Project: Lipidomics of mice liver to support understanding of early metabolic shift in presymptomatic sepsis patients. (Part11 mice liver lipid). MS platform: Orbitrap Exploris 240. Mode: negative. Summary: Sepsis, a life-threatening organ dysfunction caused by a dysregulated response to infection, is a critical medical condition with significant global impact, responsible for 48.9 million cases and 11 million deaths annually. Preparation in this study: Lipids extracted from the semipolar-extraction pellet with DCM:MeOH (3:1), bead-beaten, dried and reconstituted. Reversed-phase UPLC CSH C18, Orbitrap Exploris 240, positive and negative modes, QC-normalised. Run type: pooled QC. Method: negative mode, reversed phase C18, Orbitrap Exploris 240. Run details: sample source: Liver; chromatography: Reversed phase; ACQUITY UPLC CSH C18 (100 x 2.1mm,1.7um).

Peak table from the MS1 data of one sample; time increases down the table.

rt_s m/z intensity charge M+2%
141 227.497 7.3e5 - -
142 533.117 1.7e6 - -
142 534.120 1.1e6 - -
142 525.112 7.7e5 - -
142 551.148 6.9e5 - -
143 606.038 1.1e6 - -
143 313.079 4.8e5 - -
144 785.093 1.3e6 1 -
144 707.076 1.2e6 1 66
144 567.087 1.0e6 - -
144 734.095 4.9e5 1 -
144 857.324 4.7e5 1 -
144 299.026 3.8e5 - -
145 595.095 1.6e6 1 28
145 373.045 1.3e6 1 -
145 446.085 4.3e5 - -
145 795.965 3.7e5 - -
145 797.963 2.8e5 - -
145 787.064 1.5e6 1 51
145 631.986 8.1e5 1 87
145 642.015 6.5e5 1 47
145 571.111 6.4e5 1 47
145 680.057 3.8e5 1 41
145 637.142 3.6e5 - -
145 574.109 2.1e5 - -
146 670.028 9.0e5 1 65
146 659.999 6.5e5 1 95
146 623.954 2.7e5 - -
146 635.980 2.5e5 - -
146 663.995 2.3e5 1 -
147 607.062 2.0e5 - -
150 547.093 7.9e5 1 -
152 711.071 5.3e5 1 44
152 681.096 2.7e5 1 40
155 579.063 2.9e5 1 37
155 615.955 2.7e5 1 89
155 625.984 2.2e5 1 70
155 228.960 1.6e5 - -
157 547.092 6.1e5 1 -
160 671.099 4.9e5 1 41
160 787.065 1.9e5 1 46
161 465.304 4.1e5 1 -
165 757.073 2.8e5 1 41
166 210.950 9.9e5 - -
166 547.092 3.0e5 1 -
167 670.028 1.0e6 1 62
167 659.999 5.0e5 1 93
167 680.057 4.5e5 1 35
167 299.002 2.9e5 1 -
167 207.837 1.9e5 - -
167 663.995 1.8e5 1 19
168 219.845 3.7e5 - -
168 341.049 3.1e5 - -
168 221.842 2.3e5 - -
168 445.085 2.0e5 1 29
168 493.242 3.8e5 1 -
169 256.955 8.9e5 - -
169 221.025 3.3e5 1 -
170 711.070 3.2e5 1 44
172 769.129 5.6e5 - -
172 748.044 5.0e5 - -
172 747.116 2.4e5 - -
173 570.846 4.2e5 - -
173 796.028 3.7e5 - -
173 775.105 1.5e6 - -
173 1308.203 9.5e5 1 107
173 777.104 7.7e5 - -
173 507.121 7.4e5 - -
173 462.116 3.8e5 - -
174 1273.225 1.6e6 1 92
174 689.137 7.3e5 - -
174 285.065 6.7e5 - -
174 753.043 5.2e5 - -
174 508.876 3.8e5 - -
174 740.080 3.8e5 - -
174 770.131 3.5e5 - -
174 638.834 2.7e5 - -
175 754.077 1.1e6 1 48
175 636.150 1.1e6 - -
175 201.071 1.0e6 - -
175 637.148 1.0e6 1 -
175 203.074 9.1e5 - -
175 315.057 9.0e5 - -
175 680.159 7.6e5 - -
175 691.135 7.3e5 - -
175 656.122 6.2e5 - -
175 771.992 5.5e5 - -
175 739.081 4.9e5 - -
175 709.078 4.8e5 - -
175 227.495 4.7e5 - -
175 502.859 4.4e5 - -
175 723.107 4.3e5 - -
175 749.044 3.9e5 - -
175 635.150 1.6e6 - -
175 433.103 1.5e6 - -
175 317.071 1.4e6 - -
175 359.083 1.1e6 - -
175 434.872 5.0e5 - -
175 227.493 4.9e5 - -
175 710.077 4.2e5 - -
175 634.153 3.6e5 - -
175 770.038 3.5e5 - -
175 757.030 3.4e5 - -
175 463.114 3.0e5 - -
176 581.140 7.2e5 1 -
176 795.108 6.6e5 - -
176 755.040 6.3e5 - -
176 697.127 6.3e5 - -
176 793.109 6.0e5 1 -
176 701.121 3.8e5 - -
176 692.076 3.5e5 - -
177 1272.225 1.4e6 - -
177 1276.223 8.6e5 1 -
177 738.081 6.6e5 - -
177 655.068 1.0e6 - -
177 776.105 8.7e5 - -
177 747.046 8.6e5 - -
177 739.013 4.0e5 - -
177 771.039 3.1e5 - -
177 769.994 2.5e5 - -
177 773.990 2.2e5 - -
178 699.124 7.1e5 1 -
178 698.128 3.8e5 - -
178 794.030 3.7e5 - -
178 658.066 1.9e5 - -
179 861.090 2.4e5 1 -
179 759.022 1.9e5 - -
179 746.045 1.5e6 - -
179 748.044 3.9e5 - -
179 992.421 3.0e5 1 -
179 740.016 2.0e5 - -
180 711.069 9.9e5 1 40
180 781.092 1.9e5 - -
180 783.093 1.8e5 - -
181 631.078 7.4e5 1 86
181 935.356 7.1e5 1 56
181 482.166 3.7e5 - -
181 709.096 3.5e5 - -
181 791.123 3.4e5 1 -
181 473.270 2.7e5 - -
181 658.098 1.9e5 1 55
181 484.163 1.9e5 - -
181 505.051 8.0e5 1 30
181 299.026 4.0e5 - -
181 355.158 3.5e5 1 -
181 431.033 2.8e5 - -
181 467.190 2.7e5 - -
181 954.281 2.1e5 1 88
182 641.107 1.1e6 1 44
182 373.045 6.5e5 1 20
182 384.161 4.1e5 - -
182 416.074 3.3e5 1 82
182 374.132 2.2e5 1 40
184 1292.276 1.9e5 - -
184 759.022 1.7e5 1 -
185 651.102 1.0e6 1 33
185 785.089 3.4e5 1 47
185 341.049 1.9e5 - -
185 829.133 1.8e5 1 66
186 861.085 4.2e5 1 65
186 299.002 2.1e5 - -
186 633.076 4.3e5 1 -
186 709.096 3.5e5 - -
186 859.112 3.5e5 1 -
186 573.109 2.7e5 - -
186 781.094 2.2e5 - -
186 783.093 2.1e5 1 -
186 782.095 2.1e5 - -
186 519.146 1.8e5 - -
187 297.047 1.7e6 - -
187 225.025 4.8e5 - -
187 298.046 3.7e5 - -
187 701.074 2.4e5 1 51
188 224.027 5.2e5 1 -
188 717.105 3.3e5 - -
188 310.931 2.9e5 - -
188 447.063 2.1e5 1 -
188 299.043 2.0e5 - -
188 722.598 1.1e6 - -
188 311.169 7.9e5 1 -
188 325.184 6.9e5 1 -
188 421.226 6.8e5 1 -
188 242.943 6.8e5 - -
188 445.275 5.8e5 1 -
188 457.226 5.7e5 1 -
188 808.573 5.5e5 1 -
188 393.278 5.0e5 1 41
188 541.257 4.7e5 1 -
188 523.252 4.4e5 1 -
188 502.223 4.2e5 - -
188 241.057 3.6e5 - -
188 339.200 3.5e5 1 -
188 297.153 3.5e5 - -
188 277.184 2.9e5 - -
188 718.106 2.5e5 1 -
188 791.583 2.5e5 - -
188 570.211 2.4e5 - -
188 291.200 2.2e5 - -
188 265.148 2.1e5 - -
188 739.567 2.1e5 - -
188 677.138 2.0e5 - -
188 603.228 2.0e5 - -
188 632.181 1.8e5 - -
188 579.070 1.7e5 - -
189 505.051 5.1e5 1 31
189 381.174 4.3e5 1 -
189 731.065 3.7e5 - -
189 732.066 2.9e5 - -
189 378.918 2.6e5 - -
189 300.026 2.3e5 - -
189 281.249 2.3e5 - -
189 733.064 2.2e5 - -
189 625.167 2.0e5 1 -
189 859.460 1.9e5 1 87
190 482.166 1.3e6 1 59
190 371.066 9.0e5 1 23
190 299.026 8.5e5 - -
190 492.195 4.6e5 - -
190 417.071 2.2e5 1 -
190 295.031 1.9e5 - -
190 493.205 1.7e5 - -
190 649.128 5.7e5 1 16
190 518.143 5.3e5 - -
190 597.078 5.1e5 - -
190 520.139 4.8e5 1 40
190 598.080 3.7e5 1 -
190 519.103 1.8e5 1 -
191 709.096 8.4e5 1 -
191 631.078 7.0e5 1 66
191 493.242 4.4e5 - -
191 221.025 3.6e5 - -
191 785.092 3.5e5 - -
191 346.018 1.9e5 - -
192 757.075 1.7e6 1 48
192 746.046 3.6e5 - -
192 729.081 2.5e5 - -
192 299.002 2.5e5 - -
192 219.845 1.8e5 - -
192 711.069 6.4e5 1 42
192 745.048 3.3e5 - -
192 735.018 2.6e5 - -
192 341.049 2.0e5 - -
193 684.060 3.3e5 - -
194 674.128 1.3e6 1 43
194 697.109 5.3e5 - -
194 699.107 4.8e5 1 -
194 704.016 2.8e5 - -
194 463.095 1.3e6 1 29
194 700.021 1.0e6 1 62
194 729.096 8.0e5 - -
194 589.071 5.6e5 - -
194 593.122 5.1e5 1 -
194 710.050 4.4e5 - -
195 461.116 1.3e6 1 22
195 374.045 1.2e6 - -
195 693.034 7.7e5 - -
195 618.057 7.5e5 1 53
195 683.005 7.2e5 - -
195 375.042 6.6e5 1 -
195 684.006 6.0e5 1 -
195 203.074 5.9e5 - -
195 668.032 5.2e5 - -
195 738.996 4.9e5 1 -
195 720.010 4.7e5 1 54
195 1200.197 4.1e5 1 68
195 730.039 3.8e5 - -
195 658.003 3.6e5 - -
195 419.050 2.8e5 - -
195 227.497 2.8e5 - -
195 638.834 2.4e5 - -
195 658.100 2.2e5 - -
196 491.090 1.8e6 1 27
196 598.130 1.7e6 1 31
196 607.137 1.5e6 1 38
196 203.087 1.4e6 - -
196 1124.188 1.3e6 1 108
196 623.109 1.2e6 1 62
196 513.071 7.3e5 1 -
196 701.084 7.0e5 - -
196 702.086 6.9e5 1 -
196 201.071 6.7e5 - -
196 446.044 6.7e5 - -
196 719.092 6.6e5 - -
196 664.082 6.3e5 1 -
196 626.031 4.0e5 1 -
196 606.140 4.0e5 - -
196 576.863 3.4e5 - -
196 508.122 3.2e5 - -
196 509.119 3.1e5 - -
196 321.904 2.9e5 - -
196 603.109 2.6e5 - -
196 635.132 2.5e5 - -
196 635.060 2.3e5 - -
196 635.030 2.3e5 - -
196 227.492 1.9e5 - -
196 649.130 1.5e6 1 -
196 595.101 9.8e5 1 -
196 625.030 5.3e5 - -
196 829.134 5.0e5 1 -
196 695.111 3.4e5 - -
196 736.519 3.0e5 - -
197 434.871 2.5e5 - -
197 694.034 2.5e5 - -
197 1198.203 2.0e5 - -
197 298.047 1.7e5 - -
198 736.017 7.6e5 1 50
198 745.117 6.4e5 1 59
198 645.130 5.8e5 - -
198 729.120 3.1e5 - -
198 746.045 6.2e5 1 42
198 861.085 3.2e5 1 76
198 712.071 2.8e5 1 -
199 647.131 2.3e5 1 -
199 731.064 4.0e5 1 66
199 937.087 2.6e5 1 57
199 669.117 2.0e5 - -
199 935.107 1.9e5 - -
199 936.108 1.8e5 - -
200 641.107 6.9e5 - -
200 697.108 5.9e5 1 -
200 757.075 4.3e5 1 41
200 707.075 1.7e5 1 -
201 681.078 1.1e6 1 32
201 717.104 4.8e5 1 44
201 787.067 4.5e5 1 58
201 671.097 3.9e5 1 42
201 785.090 3.8e5 1 -
203 256.955 6.6e5 - -
203 875.138 1.9e5 1 64
205 630.007 3.1e5 1 82
205 640.036 2.3e5 - -
205 536.135 1.9e5 - -
206 744.047 1.1e6 1 -
206 297.047 8.8e5 1 17
206 645.131 8.6e5 1 -
206 734.019 8.3e5 1 -
206 373.045 7.9e5 1 14
206 203.087 3.5e5 - -
206 201.071 1.9e5 - -
206 723.146 1.8e5 - -
206 697.126 1.7e5 - -
206 672.148 1.7e5 - -
206 775.105 1.7e5 1 -
207 202.079 1.5e6 1 -
207 593.121 6.6e5 1 -
207 754.076 5.0e5 1 -
207 589.070 4.8e5 1 47
207 673.096 4.8e5 - -
207 670.117 4.4e5 - -
207 795.087 3.8e5 1 42
207 639.128 3.6e5 1 -
207 740.078 3.4e5 1 28
207 449.043 2.3e5 - -
207 772.112 2.0e5 - -
207 794.028 1.9e5 1 -
207 773.111 1.7e5 - -
207 1275.201 1.7e5 - -
207 225.008 1.7e5 - -
207 696.148 1.7e5 - -
207 741.152 1.7e5 - -
207 595.099 1.0e6 1 38
207 756.053 9.7e5 1 45
207 641.105 9.3e5 1 37
207 1276.190 4.5e5 1 110
207 759.004 4.4e5 1 77
207 699.105 4.4e5 1 76
207 709.094 3.0e5 1 -
207 777.081 2.6e5 1 55
207 771.113 2.5e5 - -
207 633.075 2.4e5 1 -
207 683.134 2.3e5 1 54
207 769.032 2.3e5 1 50
207 632.078 2.2e5 - -
207 694.053 2.1e5 - -
207 721.964 1.9e5 1 -
207 203.074 1.9e5 - -
207 729.992 1.8e5 1 -
208 711.069 9.0e5 1 41
208 631.078 3.1e5 - -
208 937.336 1.9e5 1 -
209 579.069 2.4e5 1 37
209 669.120 1.9e5 - -
210 875.138 2.0e5 1 -
211 785.090 8.4e5 1 49
211 759.986 2.2e5 1 86
211 797.961 1.9e5 1 51
211 221.842 1.7e5 - -
211 741.062 1.5e6 1 48
211 671.098 1.1e6 1 44
211 707.076 7.8e5 - -
211 709.073 6.4e5 1 -
211 708.076 5.8e5 - -
211 717.105 2.4e5 1 50
211 745.052 1.9e5 - -
211 759.073 1.7e5 1 -
211 795.962 1.7e5 1 -
213 219.845 2.6e5 - -
213 299.002 2.6e5 - -
213 210.950 7.3e5 - -
213 695.130 2.6e5 1 50
